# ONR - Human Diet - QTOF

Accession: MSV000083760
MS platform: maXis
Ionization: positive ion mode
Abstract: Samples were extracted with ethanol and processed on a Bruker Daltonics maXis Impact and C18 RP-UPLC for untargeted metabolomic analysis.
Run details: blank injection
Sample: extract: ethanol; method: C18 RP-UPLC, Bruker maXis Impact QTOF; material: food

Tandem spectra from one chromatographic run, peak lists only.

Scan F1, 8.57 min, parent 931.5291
strong (>30%): 286.9888 931.5289
medium (5-30%): 146.9803 184.0704 283.0208 287.9940 305.0018 570.5303 597.4830 603.5243 721.4843 729.4840 753.5858 754.5821 764.0582 780.5477 781.5571 788.5580 789.5540

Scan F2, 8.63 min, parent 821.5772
strong (>30%): 184.0730
medium (5-30%): 185.0765 570.5209 694.5190 695.5212 753.5815 754.5982 818.5953
weak (<5%): 571.5276 819.6038

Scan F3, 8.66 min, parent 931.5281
strong (>30%): 286.9900 931.5343
medium (5-30%): 146.9799 184.0742 287.9940 288.9933 305.0064 570.5212 694.5261 753.5848 780.5536 781.5529 788.5599 806.5643 927.5291
weak (<5%): 754.5867 769.5192

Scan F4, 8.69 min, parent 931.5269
strong (>30%): 286.9904 931.5301
medium (5-30%): 86.0975 146.9809 184.0735 287.9919 304.9973 338.2767 341.3027 485.1988 694.5277 721.4763 753.6122 780.5552 781.5623 788.5703 807.5896 814.5870
weak (<5%): 788.5298

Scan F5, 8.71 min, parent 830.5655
strong (>30%): 184.0728
medium (5-30%): 146.9813 208.0016 221.0706 461.2041 577.5134 647.4938 648.5098 649.5191 651.5427 694.5129 745.4780 746.4812 771.4961 772.4991 780.5629 830.5649
weak (<5%): 747.4796

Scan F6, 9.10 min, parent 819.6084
strong (>30%): 184.0729
medium (5-30%): 146.9816 185.0757 235.0861 753.5881 757.5054 816.5751

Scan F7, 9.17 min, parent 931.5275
strong (>30%): 286.9894 931.5277
medium (5-30%): 287.9886 305.0031
weak (<5%): 184.0760 780.5615 806.5689 814.5793

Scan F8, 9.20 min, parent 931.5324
strong (>30%): 286.9897 931.5278
medium (5-30%): 184.0722 287.9944 694.5167 753.5990 780.5560 782.5554 806.5648
weak (<5%): 304.9972 597.4896 627.5363 721.4706 754.5908 755.4985 781.5516 788.5466

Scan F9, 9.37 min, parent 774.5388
strong (>30%): 184.0728 387.2897 630.5521
medium (5-30%): 95.0852 109.0999 121.1004 146.9804 164.0072 185.0762 264.2736 307.2990 388.2911 389.3049 392.2941 575.5060 597.4856 629.5475 631.5558 637.5482 721.4817 731.4992 774.5343

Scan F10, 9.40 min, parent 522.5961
strong (>30%): 184.0711 522.5985
medium (5-30%): 140.0663 193.0818
weak (<5%): 95.0850 209.0786

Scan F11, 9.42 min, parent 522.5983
strong (>30%): 184.0717 522.5987
weak (<5%): 123.0393 140.0657 197.0791 270.3138

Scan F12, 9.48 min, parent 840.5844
strong (>30%): 146.9819 184.0730 653.5524 654.5560 840.5916
medium (5-30%): 86.0956 131.0843 235.0888 341.3074 400.2831 577.5119 578.5221 635.5427 652.5419 655.5614 657.5061 753.5778 778.6084 780.5463 781.5143 782.5251 783.5447

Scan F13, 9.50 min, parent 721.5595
strong (>30%): 164.0072 184.0727 681.4857
medium (5-30%): 120.9659 185.0751 279.2701 441.2410 561.5215 577.5189 583.5055 682.4869
weak (<5%): 280.2728 361.2721 578.5181

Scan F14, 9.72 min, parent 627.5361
strong (>30%): 624.0333 627.5302
medium (5-30%): 71.0888 119.0838 203.1772 253.1053 269.2303 341.3022 342.3100 415.9825 458.9878 541.0026 542.0055 560.0476 625.0339 625.3175 625.3897
weak (<5%): 95.0862 109.0983 135.1169 223.0641 355.0695

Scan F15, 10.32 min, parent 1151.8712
strong (>30%): 184.0730 760.5851 782.5672 783.5707
medium (5-30%): 146.9819 185.0767 599.4993 697.4802 723.4952 724.4995 756.5521 757.5505 761.5916 762.5948 784.5743
weak (<5%): 577.5204 600.5012

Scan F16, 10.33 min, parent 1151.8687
strong (>30%): 184.0732 760.5844 782.5677 783.5697
medium (5-30%): 146.9814 185.0766 599.5022 723.4959 724.4963 756.5489 761.5870 784.5739
weak (<5%): 600.5079 757.5552

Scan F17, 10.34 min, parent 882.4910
strong (>30%): 305.9810 627.5345
medium (5-30%): 303.9881 306.9838 307.9830 341.3033 628.5383 882.4941
weak (<5%): 184.0733 203.1818

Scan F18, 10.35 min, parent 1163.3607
strong (>30%): 184.0727 782.5679 783.5732
medium (5-30%): 146.9819 577.5192 599.5017 600.4997 723.4952 724.4991 760.5858 784.5754

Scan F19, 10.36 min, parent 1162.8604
strong (>30%): 184.0729 782.5682 783.5696
medium (5-30%): 146.9817 577.5173 599.4991 723.4976 724.4963 760.5856 784.5714
weak (<5%): 756.5482 761.5874

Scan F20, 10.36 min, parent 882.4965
strong (>30%): 305.9807 627.5346 882.4937
medium (5-30%): 104.1069 184.0729 303.9881 306.9805 341.3042
weak (<5%): 269.2239 283.0153 628.5447

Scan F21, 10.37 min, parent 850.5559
strong (>30%): 146.9807 184.0725 723.4919 782.5670 783.5693
medium (5-30%): 86.0975 221.0684 305.9771 577.5189 578.5341 599.5004 600.5045 724.4993 760.5820 784.5707 785.5871 848.6056
weak (<5%): 135.1217 673.5141 847.5988

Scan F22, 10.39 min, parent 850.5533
strong (>30%): 723.4895 782.5672
medium (5-30%): 146.9806 184.0724 221.0680 577.5185 599.5003 600.5017 724.4960 783.5750 784.5795
weak (<5%): 734.5666

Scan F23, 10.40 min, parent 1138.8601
strong (>30%): 184.0733 782.5676
medium (5-30%): 146.9808 599.5051 697.4772 723.4941 734.5679 756.5496 757.5554 760.5823 761.5879 762.5909 783.5684 784.5745
weak (<5%): 185.0768 724.5004 735.5707

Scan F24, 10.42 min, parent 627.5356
strong (>30%): 624.0347 625.0332
medium (5-30%): 181.0839 197.0795 283.2649 341.2990 477.9948 542.0126 624.3862 624.5804 625.3022 625.3784 627.5381

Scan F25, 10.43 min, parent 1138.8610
strong (>30%): 184.0730 782.5669
medium (5-30%): 146.9816 697.4777 723.4953 734.5665 735.5790 756.5493 757.5582 760.5860 761.5861 783.5738
weak (<5%): 599.4980 762.5891 784.5759

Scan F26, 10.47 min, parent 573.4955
strong (>30%): 573.4971
medium (5-30%): 184.0732 197.0788 570.5283
weak (<5%): 123.0400 165.0530 311.2948 571.4617

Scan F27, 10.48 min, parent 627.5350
strong (>30%): 624.0351
medium (5-30%): 184.0753 297.2768 341.3005 477.9893 541.9980 560.0344 625.0340 625.3094 625.3871 627.5353
weak (<5%): 91.0544 105.0683 193.0779 237.1150

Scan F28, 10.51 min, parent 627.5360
strong (>30%): 624.0325
medium (5-30%): 109.1038 283.2640 285.2790 341.3037 541.0007 542.0089 625.0367 625.3100 625.3879 627.5301
weak (<5%): 312.2917 624.4135

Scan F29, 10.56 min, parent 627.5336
strong (>30%): 624.0336
medium (5-30%): 173.1517 341.3012 395.9777 457.9914 477.9851 479.9947 542.0066 560.0221 607.6166 625.0345 625.3112 625.3967 627.5255

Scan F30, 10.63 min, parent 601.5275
strong (>30%): 601.5276
medium (5-30%): 557.5010
weak (<5%): 123.0787 197.0765 223.0962 558.5082 598.2770 598.3208 599.3109 599.5021

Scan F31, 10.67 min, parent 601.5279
strong (>30%): 601.5275
medium (5-30%): 557.4987
weak (<5%): 123.0397 184.0716 253.1030 295.1483 599.3088 599.5092

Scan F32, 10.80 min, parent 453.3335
strong (>30%): 187.0357
medium (5-30%): 123.0412 139.0723 164.0848 188.0375 191.0668 205.0508 223.0948 237.1096 270.3095 293.1669 295.1465 311.1417 393.1842 393.2185 451.2565 453.3376

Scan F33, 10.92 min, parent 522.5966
strong (>30%): 522.5974
medium (5-30%): 184.0724
weak (<5%): 97.0657 124.9972 125.0802 151.0721 185.0758 190.8974 235.1292 251.0892 267.1130 293.1315 298.3519 519.2628 519.3536 520.3030 520.4028

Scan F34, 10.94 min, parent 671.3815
strong (>30%): 671.3829
medium (5-30%): 181.0810 184.0701 195.0973 255.1174 311.1438 311.2919 312.2940 668.3574 668.6442 669.3372 669.4252
weak (<5%): 95.0843 125.0221 137.0554 221.1128 284.2657 295.1508 393.2334

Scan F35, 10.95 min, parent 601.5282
strong (>30%): 601.5272
weak (<5%): 109.1018 123.0397 163.0745 165.0525 193.0836 209.0777 237.1109 353.1642 599.3098 599.3456 599.5051

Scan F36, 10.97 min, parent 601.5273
strong (>30%): 601.5280
medium (5-30%): 599.5099
weak (<5%): 123.0392 163.0706 177.0936 179.0665 193.0838 197.0752 217.1046 237.1075 253.1395 255.1199 295.1435 435.2449 598.4875 599.3442 599.4551

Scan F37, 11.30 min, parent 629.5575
strong (>30%): 629.5602
medium (5-30%): 123.0400 255.1213 627.3554 627.5396
weak (<5%): 137.0550 181.0861 193.0867 209.0778 217.1015 223.0960 237.1103 249.1117 251.1247 311.1402 329.1580 369.1815 571.4808 585.5327 626.3102 627.3006 627.4926

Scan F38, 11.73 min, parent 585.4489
strong (>30%): 585.4480
medium (5-30%): 193.0837 529.3807 582.3762 583.3521
weak (<5%): 137.0568 165.0518 169.0485 197.0759 209.0796 223.0963 249.1082 253.1391 255.1203 267.1221 283.1105 311.1505 341.1678 582.2838 583.2782

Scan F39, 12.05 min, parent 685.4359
strong (>30%): 685.4357

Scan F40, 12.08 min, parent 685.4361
strong (>30%): 685.4359

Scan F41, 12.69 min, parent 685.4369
strong (>30%): 685.4374
medium (5-30%): 123.0411 137.0582 193.0839 197.0763 209.0777 311.1414 329.1544 683.4288
weak (<5%): 101.0687 181.0849 195.1012 237.1089 253.1429 255.1197 307.1520 323.1426 357.1501 385.1814 683.3866 683.5958 683.6442

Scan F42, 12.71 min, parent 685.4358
strong (>30%): 685.4347
medium (5-30%): 181.0842 683.3500 683.4316 683.6199
weak (<5%): 123.0433 195.0972 223.0943 237.1087 251.0896 265.1039 283.1209 311.1448 325.1617 353.2211 381.1873

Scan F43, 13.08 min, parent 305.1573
strong (>30%): 305.1575
medium (5-30%): 303.1381
weak (<5%): 167.9931 303.1066

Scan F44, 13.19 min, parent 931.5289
strong (>30%): 286.9899 931.5292
medium (5-30%): 226.9518 287.9926 304.9993

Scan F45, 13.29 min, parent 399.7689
strong (>30%): 321.2103 339.2220
medium (5-30%): 86.0953 115.9595 117.9583 124.9994 133.9691 163.0145 181.0222 184.0738 188.9179 214.9160 250.9386 283.2625 295.1953 313.2048 314.2086 322.2143 331.2162 340.2241 357.2316 358.2309

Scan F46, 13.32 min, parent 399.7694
strong (>30%): 115.9593 321.2074 339.2206
medium (5-30%): 86.0963 117.9582 124.9992 133.9697 163.0168 184.0732 188.9175 206.9260 214.9174 224.9380 229.9237 232.9277 295.1989 313.2086 331.2169 337.2101 340.2226 357.2312 395.9745

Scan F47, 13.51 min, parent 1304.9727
strong (>30%): 701.9608 703.9586
medium (5-30%): 683.9531 685.9525 702.9630 704.9648 711.9545 713.9552 1304.9644
weak (<5%): 712.9627

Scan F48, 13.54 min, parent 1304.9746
strong (>30%): 701.9614
medium (5-30%): 681.9567 683.9544 685.9365 702.9814 703.9575 704.9580 711.9497 713.9551 1304.9744
weak (<5%): 622.0245 684.9453

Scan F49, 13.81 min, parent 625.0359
strong (>30%): 622.0286
medium (5-30%): 540.0060 623.0309
weak (<5%): 477.9894

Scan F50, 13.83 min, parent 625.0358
strong (>30%): 622.0289
medium (5-30%): 540.0061 623.0318
weak (<5%): 477.9894

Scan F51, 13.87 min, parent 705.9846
strong (>30%): 644.0112
medium (5-30%): 462.8824 582.0057 602.0186 622.0366 645.0051 705.9807
